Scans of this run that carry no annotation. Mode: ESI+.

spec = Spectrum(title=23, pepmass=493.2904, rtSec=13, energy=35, mz_values=[54.942, 55.084, 57.071, 59.061, 60.082, 74.097, 80.055, 89.060, 92.969, 93.032, 110.071, 119.016, 163.111, 190.091, 192.105, 243.889, 311.956, 461.560, 462.027], intensity_values=[3, 3, 8, 100, 9, 5, 4, 4, 4, 4, 7, 7, 5, 4, 27, 4, 4, 5, 4])

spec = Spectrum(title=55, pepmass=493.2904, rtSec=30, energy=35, mz_values=[96.922, 112.896, 114.893, 135.003, 140.068, 150.014, 150.977, 156.042, 160.035, 164.029, 165.988, 166.951, 169.986, 176.009, 176.066, 177.025, 178.946, 180.003, 181.009, 181.962, 185.960, 187.957, 191.040, 191.077, 192.040, 192.999, 199.991, 200.041, 201.934, 203.932, 207.014, 210.050, 214.006, 226.025, 229.980, 245.954], intensity_values=[14, 100, 30, 16, 16, 10, 8, 18, 7, 8, 14, 6, 38, 7, 12, 8, 6, 8, 7, 6, 60, 6, 26, 11, 11, 8, 8, 7, 33, 6, 17, 21, 36, 8, 35, 12])

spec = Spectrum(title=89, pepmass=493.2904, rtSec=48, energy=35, mz_values=[60.082, 85.029, 86.097, 104.107, 125.000, 184.074, 311.258], intensity_values=[4, 3, 15, 25, 5, 100, 2])

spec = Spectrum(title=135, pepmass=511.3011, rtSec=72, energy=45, mz_values=[55.055, 57.035, 57.071, 58.066, 60.082, 67.055, 69.071, 70.066, 71.074, 71.086, 74.061, 79.055, 81.071, 83.086, 85.102, 86.097, 87.100, 89.060, 93.070, 95.086, 97.102, 98.985, 104.108, 105.111, 107.086, 109.102, 121.101, 123.117, 125.000, 126.003, 135.117, 155.010, 163.016, 184.073, 185.077, 339.289], intensity_values=[7, 3, 8, 1, 18, 7, 12, 1, 4, 5, 1, 2, 8, 10, 2, 59, 4, 2, 4, 8, 5, 9, 77, 6, 2, 4, 4, 1, 29, 1, 2, 3, 1, 100, 7, 1])

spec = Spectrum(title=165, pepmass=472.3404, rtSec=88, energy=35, mz_values=[57.071, 60.082, 69.071, 71.086, 81.071, 83.086, 85.029, 86.032, 95.086, 97.102, 103.039, 121.101, 129.103, 144.102, 145.050, 338.342], intensity_values=[2, 11, 1, 1, 1, 2, 100, 2, 1, 1, 3, 1, 1, 4, 4, 1])

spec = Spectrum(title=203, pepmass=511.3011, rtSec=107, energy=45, mz_values=[57.071, 60.082, 71.074, 71.086, 75.045, 86.097, 87.100, 98.985, 104.107, 105.111, 125.000, 184.073, 185.077], intensity_values=[3, 14, 4, 2, 1, 35, 3, 1, 100, 8, 20, 24, 2])

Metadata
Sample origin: Homo sapiens
Mass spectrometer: Thermo LTQ XL
Study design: Lipidomic profiling of lung tissue from non-small cell lung cancer patients (adenocarcinoma and squamous cell carcinoma) to find discriminant lipids. Tumor tissue was compared with paired adjacent and distant normal tissue, with discovery and validation sets.
Material: lung tissue
Sample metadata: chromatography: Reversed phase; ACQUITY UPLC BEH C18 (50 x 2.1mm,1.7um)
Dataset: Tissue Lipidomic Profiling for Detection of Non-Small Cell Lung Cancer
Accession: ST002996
